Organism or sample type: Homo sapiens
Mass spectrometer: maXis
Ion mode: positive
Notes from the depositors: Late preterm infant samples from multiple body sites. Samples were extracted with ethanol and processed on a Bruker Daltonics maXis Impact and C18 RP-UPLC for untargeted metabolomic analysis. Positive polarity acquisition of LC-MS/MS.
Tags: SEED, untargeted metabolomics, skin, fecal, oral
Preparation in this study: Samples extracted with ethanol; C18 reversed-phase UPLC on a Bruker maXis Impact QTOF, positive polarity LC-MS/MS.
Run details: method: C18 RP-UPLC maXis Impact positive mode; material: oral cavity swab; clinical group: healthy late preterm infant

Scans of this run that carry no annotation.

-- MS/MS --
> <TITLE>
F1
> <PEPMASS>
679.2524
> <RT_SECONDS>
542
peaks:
365.137=100
337.105=46
366.139=20
338.108=10
117.092=5
175.134=4
367.142=3
87.045=3
108.087=2

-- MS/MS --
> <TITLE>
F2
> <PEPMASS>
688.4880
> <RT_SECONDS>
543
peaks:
117.091=100
175.133=91
447.292=87
505.333=77
389.253=74
563.381=64
233.174=55
115.075=46
679.457=37
621.422=35

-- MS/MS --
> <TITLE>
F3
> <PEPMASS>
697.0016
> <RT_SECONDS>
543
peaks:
389.250=100
447.293=97
505.336=95
117.092=79
175.132=79
186.124=69
563.375=55
679.460=52
313.201=50
115.076=44

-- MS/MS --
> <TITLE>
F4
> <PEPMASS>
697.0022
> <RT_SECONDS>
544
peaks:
117.092=100
389.253=98
175.134=88
447.293=86
505.335=69
621.417=63
563.379=58
679.458=57
233.173=56
115.077=42

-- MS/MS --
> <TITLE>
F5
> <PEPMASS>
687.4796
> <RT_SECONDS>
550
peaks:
684.455=100
684.957=100
685.458=45
115.076=26
685.965=11
684.891=7
661.458=6
117.091=6
387.235=6
561.359=5

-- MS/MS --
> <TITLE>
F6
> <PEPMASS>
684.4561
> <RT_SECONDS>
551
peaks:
684.456=100
366.140=11
367.143=8
681.448=7
365.138=6
337.103=6
680.946=5
661.953=5
115.077=5
338.110=4

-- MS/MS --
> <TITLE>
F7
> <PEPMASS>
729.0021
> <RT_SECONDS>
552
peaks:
729.002=100
725.834=24
726.168=17
725.499=14
726.505=9
117.090=5
389.251=5
447.294=4
563.380=4
726.839=3

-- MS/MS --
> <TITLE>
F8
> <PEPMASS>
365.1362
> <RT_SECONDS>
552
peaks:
365.137=100
243.098=10

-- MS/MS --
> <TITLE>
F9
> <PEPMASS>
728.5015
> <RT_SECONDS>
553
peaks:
728.501=100
725.835=14
725.499=11
726.170=10
726.499=5
117.091=4
447.292=3
505.333=3
186.125=3
389.249=3

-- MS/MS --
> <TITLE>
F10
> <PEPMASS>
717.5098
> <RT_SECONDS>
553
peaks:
117.091=100
447.292=82
389.253=78
175.133=69
505.336=62
563.378=61
233.176=46
621.419=45
679.463=44
184.073=36

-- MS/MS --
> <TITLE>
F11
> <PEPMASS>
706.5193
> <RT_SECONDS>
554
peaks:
365.136=100
175.133=24
117.092=23
366.139=21
108.087=17
233.175=16
115.077=16
184.073=14
87.046=14
157.123=12

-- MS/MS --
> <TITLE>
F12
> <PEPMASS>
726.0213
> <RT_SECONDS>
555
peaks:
117.091=100
389.252=89
175.133=79
447.291=77
505.334=77
621.418=68
723.395=59
563.380=57
679.459=56
233.174=55

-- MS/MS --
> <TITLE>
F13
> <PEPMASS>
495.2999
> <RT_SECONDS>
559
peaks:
495.300=100
492.553=5

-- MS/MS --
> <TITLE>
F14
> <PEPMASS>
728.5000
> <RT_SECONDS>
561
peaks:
725.833=100
728.499=96
725.499=81
726.170=71
726.505=27
726.835=15
184.073=5
447.291=4
726.986=4
337.106=4

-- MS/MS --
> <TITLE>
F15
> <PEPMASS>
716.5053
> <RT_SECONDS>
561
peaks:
713.477=100
713.977=87
714.477=39
115.077=10
714.980=10
505.333=10
175.133=9
117.091=9
447.294=9
467.316=8

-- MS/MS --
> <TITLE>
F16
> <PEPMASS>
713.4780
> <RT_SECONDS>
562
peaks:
713.477=100
117.091=17
108.087=10
115.076=10
505.337=8
175.133=8
87.046=8
447.297=7
563.379=7
621.418=7

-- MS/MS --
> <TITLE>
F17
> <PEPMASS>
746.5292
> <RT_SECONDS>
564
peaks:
117.092=100
447.292=93
184.073=85
175.133=73
389.249=68
505.332=63
563.376=63
621.421=47
679.462=43
157.123=41

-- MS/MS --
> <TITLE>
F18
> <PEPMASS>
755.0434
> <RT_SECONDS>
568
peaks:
184.073=100
447.295=90
389.251=79
117.092=75
175.133=74
505.335=70
563.377=70
679.464=54
621.416=52
737.500=43

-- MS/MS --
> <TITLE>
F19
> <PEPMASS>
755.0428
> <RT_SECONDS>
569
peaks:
184.073=100
117.092=58
505.337=58
563.378=50
389.249=50
447.291=48
621.419=42
157.104=35
233.175=32
186.124=32

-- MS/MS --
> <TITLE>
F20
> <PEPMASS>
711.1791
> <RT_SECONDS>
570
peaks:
365.135=100
366.139=85
108.086=49
117.092=48
175.132=25
157.123=24
563.377=23
115.075=21
505.335=20
233.174=20

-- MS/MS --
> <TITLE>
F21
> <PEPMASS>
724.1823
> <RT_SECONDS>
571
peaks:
720.983=100
447.293=67
409.269=61
721.488=59
117.091=58
389.254=57
679.461=55
720.482=51
467.310=51
438.283=42

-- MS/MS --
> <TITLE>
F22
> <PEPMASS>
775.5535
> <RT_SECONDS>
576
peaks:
117.091=100
447.295=99
505.335=84
563.377=83
175.132=76
389.252=69
679.462=62
621.418=45
184.072=44
157.122=42

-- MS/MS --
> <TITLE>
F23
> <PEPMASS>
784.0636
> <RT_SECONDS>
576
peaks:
184.073=100
505.336=19
117.091=16
563.377=16
447.293=13
389.251=13
737.503=11
621.417=11
175.133=10
157.105=10

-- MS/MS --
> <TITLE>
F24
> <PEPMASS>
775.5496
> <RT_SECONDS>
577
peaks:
117.092=100
447.293=82
175.133=71
389.250=67
505.333=62
621.421=57
563.374=53
679.462=45
233.174=45
737.505=37

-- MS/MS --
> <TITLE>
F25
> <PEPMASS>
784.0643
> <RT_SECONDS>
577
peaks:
184.073=100
175.133=24
117.091=24
621.420=23
505.334=20
447.294=18
389.254=17
563.378=16
186.124=16
679.459=14

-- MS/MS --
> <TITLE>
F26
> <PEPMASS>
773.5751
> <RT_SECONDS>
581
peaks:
117.091=100
447.293=94
505.335=84
771.519=81
115.076=78
389.251=77
175.133=75
772.020=68
563.376=65
621.417=61

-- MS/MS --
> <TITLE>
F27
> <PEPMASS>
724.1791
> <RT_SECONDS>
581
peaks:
467.309=100
438.290=99
117.093=92
447.294=86
563.373=86
409.269=73
175.134=72
389.251=68
380.248=65
438.789=65

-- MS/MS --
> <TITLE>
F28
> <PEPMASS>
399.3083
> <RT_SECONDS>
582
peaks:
399.309=100
396.457=12
115.966=10
133.975=8
117.959=5
116.972=5

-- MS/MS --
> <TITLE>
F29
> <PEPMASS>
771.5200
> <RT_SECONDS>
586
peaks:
771.517=100
184.073=10
87.046=5
679.459=5
563.375=4
505.335=4
621.419=3
117.091=3
233.174=3
337.107=3

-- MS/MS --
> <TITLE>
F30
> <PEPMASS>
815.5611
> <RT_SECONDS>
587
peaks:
815.564=100
186.125=6
117.092=6
505.340=6
679.459=5
175.134=5
563.373=4
447.293=4
389.251=4
737.507=4

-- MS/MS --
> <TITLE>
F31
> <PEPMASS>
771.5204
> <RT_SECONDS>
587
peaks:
771.519=100
184.073=9
447.290=5
679.460=5
117.093=4
389.256=3
200.121=3
115.076=3
563.384=3
337.102=3

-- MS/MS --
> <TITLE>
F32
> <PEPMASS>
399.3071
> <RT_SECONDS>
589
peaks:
399.309=100
115.964=16
396.455=8
118.968=5
116.973=5
117.961=5
163.074=4

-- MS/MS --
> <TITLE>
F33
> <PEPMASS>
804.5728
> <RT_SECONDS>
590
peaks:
117.092=100
389.250=85
447.294=82
505.334=80
175.133=76
621.418=69
563.376=66
679.458=56
115.075=47
737.501=46

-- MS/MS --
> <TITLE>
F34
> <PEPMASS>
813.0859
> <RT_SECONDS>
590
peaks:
389.251=100
117.091=97
505.335=95
447.294=89
621.418=81
175.133=79
563.380=79
186.125=62
233.174=58
737.506=52

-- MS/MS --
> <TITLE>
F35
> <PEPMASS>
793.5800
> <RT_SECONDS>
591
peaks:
175.132=100
117.092=83
108.087=67
115.076=51
87.046=43
157.123=42
233.174=38
137.107=27
99.080=27
291.215=16

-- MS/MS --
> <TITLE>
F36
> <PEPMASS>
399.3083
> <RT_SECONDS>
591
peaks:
399.310=100
396.460=12
115.965=12
116.973=10
397.461=6
117.962=5

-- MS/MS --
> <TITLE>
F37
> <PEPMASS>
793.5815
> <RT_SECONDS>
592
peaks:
175.132=100
117.092=87
108.086=85
157.122=55
115.076=52
233.175=43
87.046=40
137.106=36
99.081=27
166.128=26

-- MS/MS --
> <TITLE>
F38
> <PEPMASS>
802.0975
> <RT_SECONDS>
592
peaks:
117.091=100
800.538=89
505.334=80
563.377=70
389.251=69
447.294=67
175.133=62
679.459=62
621.418=58
115.076=49

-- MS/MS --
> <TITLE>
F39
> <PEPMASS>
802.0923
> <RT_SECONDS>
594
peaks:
800.540=100
117.092=41
447.293=41
563.376=38
175.133=35
679.462=34
505.336=33
621.420=33
389.251=29
115.075=26

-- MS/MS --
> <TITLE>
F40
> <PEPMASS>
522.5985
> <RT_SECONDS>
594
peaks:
522.597=100
520.584=7

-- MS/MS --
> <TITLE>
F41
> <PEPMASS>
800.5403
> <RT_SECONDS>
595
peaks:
800.538=100
117.091=27
175.133=18
621.424=15
389.249=13
115.076=13
447.291=12
505.334=12
563.376=12
679.462=11

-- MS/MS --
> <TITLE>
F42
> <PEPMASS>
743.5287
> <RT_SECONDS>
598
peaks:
447.294=100
438.287=99
737.509=92
117.093=86
389.251=86
621.421=79
467.306=70
505.332=69
496.331=69
175.132=63

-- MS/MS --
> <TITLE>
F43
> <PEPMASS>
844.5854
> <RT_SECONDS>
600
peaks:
844.585=100
679.465=6
621.419=6
505.329=6
175.134=5
447.292=4
215.145=4
563.379=4
117.091=3
737.506=3

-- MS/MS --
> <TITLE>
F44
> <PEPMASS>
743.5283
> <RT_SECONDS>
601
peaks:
496.334=100
467.309=96
438.286=89
447.294=83
505.335=71
175.131=66
186.125=66
117.091=59
679.457=57
737.502=56

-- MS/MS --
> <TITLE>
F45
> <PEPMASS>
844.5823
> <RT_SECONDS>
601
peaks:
844.584=100
505.335=7
563.378=6
447.293=6
621.420=6
679.461=5
175.132=5
117.091=4
389.250=4
157.103=4

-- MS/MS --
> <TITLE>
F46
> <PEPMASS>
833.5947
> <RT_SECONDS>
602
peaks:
117.091=100
447.293=85
175.133=83
505.336=61
621.420=60
157.122=60
115.076=56
389.251=55
679.457=52
563.379=47

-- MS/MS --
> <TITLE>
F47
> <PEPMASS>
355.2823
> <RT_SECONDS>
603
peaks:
355.283=100
103.078=5

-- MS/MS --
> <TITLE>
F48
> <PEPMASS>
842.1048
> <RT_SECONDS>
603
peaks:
563.378=100
679.460=99
621.421=98
505.335=93
117.092=89
447.292=88
175.133=86
389.249=78
737.504=71
795.549=51

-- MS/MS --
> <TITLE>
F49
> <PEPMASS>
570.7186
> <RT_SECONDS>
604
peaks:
570.720=100
249.061=8
505.331=6
174.073=6
447.290=6
365.143=6
232.117=6
389.251=5
563.375=4
203.093=4

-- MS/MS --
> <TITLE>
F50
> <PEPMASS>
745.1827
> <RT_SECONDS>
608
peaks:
745.181=100
467.311=11
737.502=9
447.293=8
621.419=8
409.265=8
117.091=7
438.286=7
389.252=7
409.768=7

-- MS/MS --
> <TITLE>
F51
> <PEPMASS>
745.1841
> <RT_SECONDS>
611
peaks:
745.182=100
438.289=10
117.092=9
737.504=8
447.291=8
496.333=8
467.309=8
409.268=7
679.465=7
505.333=7

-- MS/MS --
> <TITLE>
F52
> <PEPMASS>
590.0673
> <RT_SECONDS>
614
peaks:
590.067=100
203.092=6
174.071=6
232.115=6
389.247=5
307.108=5
209.032=5
563.382=5
175.071=4
249.060=4

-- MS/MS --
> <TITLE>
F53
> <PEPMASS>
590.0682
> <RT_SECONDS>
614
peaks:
590.067=100
447.294=7
563.378=6
203.091=6
249.061=5
174.073=4
389.251=4
155.079=4
505.332=4
232.114=4

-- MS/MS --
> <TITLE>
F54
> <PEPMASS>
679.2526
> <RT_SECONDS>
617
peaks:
365.136=100
337.105=43
366.139=23
338.108=8
367.143=3
365.066=2

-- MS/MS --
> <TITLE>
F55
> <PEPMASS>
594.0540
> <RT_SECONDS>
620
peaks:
590.736=100
591.071=45
174.071=27
590.402=22
247.049=21
249.064=18
563.378=17
365.143=17
307.104=13
232.116=13

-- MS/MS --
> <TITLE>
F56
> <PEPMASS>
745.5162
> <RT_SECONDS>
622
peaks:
745.516=100
467.312=21
496.331=19
438.289=17
117.091=15
447.297=15
409.267=14
621.422=13
505.337=11
389.249=10

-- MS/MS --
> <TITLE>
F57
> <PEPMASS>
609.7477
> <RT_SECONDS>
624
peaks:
609.749=100
232.113=6
447.289=6
563.378=5
203.093=5
174.074=4
505.335=4
365.140=4
249.067=4
186.124=4

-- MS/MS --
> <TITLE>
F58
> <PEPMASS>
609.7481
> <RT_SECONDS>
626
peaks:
609.749=100
447.296=7
174.072=6
563.380=6
389.250=5
232.114=5
203.090=5
467.310=4
505.333=4
313.200=4

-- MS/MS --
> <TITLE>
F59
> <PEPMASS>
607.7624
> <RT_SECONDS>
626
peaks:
505.335=100
447.294=79
203.094=73
563.374=65
232.114=65
389.250=53
174.073=43
467.307=38
261.136=35
117.090=34

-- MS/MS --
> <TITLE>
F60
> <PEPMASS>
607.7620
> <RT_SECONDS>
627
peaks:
447.297=100
505.337=81
174.074=77
232.113=73
117.091=69
438.288=66
389.248=64
563.374=62
203.095=57
380.247=55
